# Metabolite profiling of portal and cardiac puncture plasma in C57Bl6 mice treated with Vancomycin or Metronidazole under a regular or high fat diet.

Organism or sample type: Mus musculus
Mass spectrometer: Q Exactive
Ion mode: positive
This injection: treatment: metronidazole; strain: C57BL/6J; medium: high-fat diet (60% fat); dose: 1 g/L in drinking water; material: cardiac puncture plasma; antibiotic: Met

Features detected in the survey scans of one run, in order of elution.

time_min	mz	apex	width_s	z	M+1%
2.31	141.090	1.3e6	6	1	9
2.31	273.251	1.2e6	2	1	16
2.31	155.106	1.1e6	2	-	-
2.31	175.147	9.4e5	2	1	19
2.31	95.085	6.0e5	2	-	-
2.31	559.170	5.8e5	2	1	25
2.31	179.142	4.4e5	2	-	-
2.31	167.106	3.7e5	5	-	-
2.31	540.231	3.5e5	2	1	27
2.31	258.204	3.3e5	2	-	-
2.31	152.070	3.1e5	3	-	-
2.31	181.085	3.1e5	4	-	-
2.31	109.101	2.9e5	2	-	-
2.31	81.069	2.9e5	4	-	-
2.31	278.158	2.5e5	3	-	-
2.31	326.303	2.3e5	2	-	-
2.31	391.147	2.3e5	4	-	-
2.31	256.189	2.0e5	2	-	-
2.31	201.231	1.8e5	31	-	-
2.31	229.192	1.7e5	1	-	-
2.32	285.129	1.6e6	3	1	15
2.32	153.090	1.4e6	2	1	12
2.32	248.147	1.2e6	7	1	16
2.32	197.153	6.9e5	2	-	-
2.32	377.168	5.1e5	3	1	18
2.32	166.085	4.9e5	2	-	-
2.32	105.090	4.8e5	3	-	-
2.32	250.176	4.6e5	2	-	-
2.32	209.116	3.7e5	4	-	-
2.32	211.132	3.6e5	4	-	-
2.32	303.178	3.2e5	3	-	-
2.32	328.318	2.7e5	2	-	-
2.32	191.127	2.6e5	3	-	-
2.32	185.030	2.6e5	5	-	-
2.32	161.131	2.6e5	2	-	-
2.32	265.080	2.6e5	2	-	-
2.32	154.085	2.5e5	2	-	-
2.32	386.225	2.4e5	2	-	-
2.32	466.407	2.2e5	2	1	24
2.32	358.109	1.9e5	2	-	-
2.32	215.163	1.9e5	2	-	-
2.32	363.217	1.3e6	10	1	21
2.32	246.058	1.1e6	2	1	12
2.32	87.080	5.5e5	3	-	-
2.32	452.392	4.1e5	3	1	25
2.32	345.142	3.2e5	2	-	-
2.32	300.287	2.6e5	2	-	-
2.32	73.064	2.5e5	3	-	-
2.32	377.131	2.2e5	3	-	-
2.32	369.089	1.8e5	2	-	-
2.32	308.204	8.1e5	5	-	-
2.32	279.091	5.7e5	2	-	-
2.32	438.376	4.5e5	3	-	-
2.32	131.106	4.4e5	2	-	-
2.32	217.161	4.2e5	4	-	-
2.32	346.146	3.1e5	2	-	-
2.33	200.163	1.2e6	2	1	15
2.33	224.184	6.2e5	3	-	-
2.33	224.090	2.8e5	3	-	-
2.33	272.256	1.7e5	2	-	-
2.33	195.101	1.8e6	5	1	13
2.33	177.090	1.4e6	6	1	12
2.33	253.052	9.5e5	3	-	-
2.33	232.068	9.2e5	4	-	-
2.33	370.059	7.3e5	3	1	16
2.33	212.163	6.1e5	3	1	15
2.33	149.095	2.5e5	6	-	-
2.33	210.111	2.2e5	5	-	-
2.33	218.153	1.8e5	2	-	-
2.33	355.124	1.7e5	5	-	-
2.34	276.178	8.2e5	6	1	14
2.34	230.174	6.6e5	3	1	14
2.34	232.124	5.4e5	6	-	-
2.34	145.060	4.0e5	3	-	-
2.34	189.063	3.2e5	4	-	-
2.34	200.042	1.8e5	4	-	-
2.34	128.045	5.4e5	3	-	-
2.34	182.019	3.2e5	4	-	-
2.34	144.981	2.8e5	1	-	-
2.35	139.075	7.7e5	3	1	9
2.35	186.148	4.9e5	6	1	14
2.35	244.225	3.3e5	3	-	-
2.35	249.031	2.4e5	3	-	-
2.35	275.080	2.3e5	5	-	-
2.35	424.360	4.4e5	4	1	36
2.35	276.128	2.7e5	3	-	-
2.35	159.101	2.0e5	5	-	-
2.36	342.064	2.0e6	4	1	14
2.36	128.045	6.6e5	5	-	-
2.36	171.050	3.2e5	7	-	-
2.36	160.071	1.8e5	6	-	-
2.37	274.076	2.5e6	6	-	-
2.37	203.076	1.0e6	8	-	-
2.37	191.106	5.9e5	3	1	12
2.37	198.148	5.5e5	4	1	16
2.37	410.345	3.5e5	5	1	26
2.37	216.158	7.4e5	5	-	-
2.37	149.026	6.7e5	7	-	-
2.37	325.037	2.2e5	4	-	-
2.38	242.210	1.0e6	4	1	15
2.38	74.096	8.5e5	44	-	-
2.38	302.230	5.3e5	6	-	-
2.38	169.133	1.9e5	4	-	-
2.38	361.136	1.0e6	11	1	20
2.38	242.173	4.8e5	4	-	-
2.38	212.091	2.5e5	9	-	-
2.38	102.091	1.7e5	4	-	-
2.39	173.070	2.2e5	3	-	-
2.40	394.219	1.3e6	5	1	22
2.40	369.349	7.9e5	34	1	30
2.40	171.148	6.2e5	139	1	14
2.40	109.101	1.9e5	8	-	-
2.41	172.132	2.8e6	6	1	9
2.42	286.210	3.5e5	20	-	-
2.42	305.157	1.7e5	9	-	-
2.42	202.143	4.8e5	9	-	-
2.42	184.132	4.7e5	8	1	13
2.42	287.184	2.0e5	11	-	-
2.42	219.021	3.9e5	5	-	-
2.43	288.215	9.3e5	5	1	16
2.43	190.085	4.5e5	5	-	-
2.44	137.070	2.0e5	6	-	-
2.45	169.060	2.1e5	7	-	-
2.46	223.987	3.6e5	113	-	-
2.47	258.095	2.3e5	15	-	-
2.47	132.101	2.6e6	16	1	7
2.47	200.091	2.1e5	18	-	-
2.47	683.127	1.9e5	6	-	-
2.48	274.199	7.6e5	7	-	-
2.48	188.127	5.7e5	11	-	-
2.48	332.252	4.5e5	17	-	-
2.48	391.281	2.6e5	166	-	-
2.48	256.189	2.1e5	8	-	-
2.48	682.121	2.1e5	7	-	-
2.48	173.164	2.0e5	5	-	-
2.48	269.184	4.1e5	23	-	-
2.48	260.111	1.9e5	12	-	-
2.49	158.117	2.6e5	13	-	-
2.50	372.125	3.1e5	14	-	-
2.51	216.194	1.8e6	6	1	14
2.51	272.184	1.8e5	12	-	-
2.51	170.117	1.3e6	10	-	-
2.54	128.106	3.1e5	21	-	-
2.55	114.029	4.8e5	13	-	-
2.55	151.005	9.5e5	22	-	-
2.55	295.046	2.5e5	21	-	-
2.55	251.183	7.9e5	13	-	-
2.55	242.173	3.8e5	12	-	-
2.56	171.075	5.5e5	15	-	-
2.58	461.855	2.2e5	11	-	-
2.58	463.853	2.1e5	12	-	-
2.58	172.063	1.7e5	3	-	-
2.58	157.035	2.4e5	14	-	-
2.59	177.090	9.2e5	9	-	-
2.60	156.101	1.2e6	18	-	-
2.60	244.062	1.8e5	48	-	-
2.60	247.053	1.2e6	9	1	10
2.60	223.025	7.1e5	22	-	-
2.60	334.073	4.0e5	7	1	16
2.60	288.079	2.7e5	9	-	-
2.60	260.184	2.6e5	12	-	-
2.60	172.078	2.3e5	10	-	-
2.61	86.096	4.6e5	18	-	-
2.61	173.068	3.2e5	11	-	-
2.61	228.158	2.9e5	13	-	-
2.61	319.126	2.5e5	19	-	-
2.63	336.050	2.9e5	54	-	-
2.63	128.045	5.7e5	10	-	-
2.65	454.371	2.6e5	15	1	25
2.68	193.142	9.0e5	15	-	-
2.69	784.658	2.7e5	13	1	53
2.69	135.101	3.6e5	65	1	8
2.71	200.127	2.7e5	15	-	-
2.71	174.050	1.2e6	3	-	-
2.71	144.981	4.5e5	1	-	-
2.71	146.980	2.5e5	1	-	-
2.72	194.080	3.9e5	13	1	11
2.72	221.091	2.0e5	15	-	-
2.73	219.075	7.7e5	15	-	-
2.73	174.111	4.6e5	15	-	-
2.75	234.086	6.0e5	17	1	12
2.75	250.986	3.0e5	55	-	-
2.76	273.096	2.2e5	15	-	-
2.77	144.981	2.1e5	1	-	-
2.78	259.187	2.9e5	11	-	-
2.79	233.090	3.9e5	12	-	-
2.80	199.143	1.8e5	7	-	-
2.81	243.096	5.9e5	20	-	-
2.81	128.053	3.2e5	20	-	-
2.82	237.168	3.7e5	17	1	13
2.83	247.106	2.1e6	14	-	-
2.83	263.104	1.1e6	16	1	11
2.83	294.138	8.8e5	17	1	10
2.83	74.060	4.6e5	11	-	-
2.84	186.111	2.1e5	14	-	-
2.84	248.109	3.0e5	14	-	-
2.84	232.117	1.8e5	34	-	-
2.86	165.111	2.5e5	16	-	-
2.87	181.052	4.3e5	17	-	-
2.87	700.566	2.6e5	16	1	46
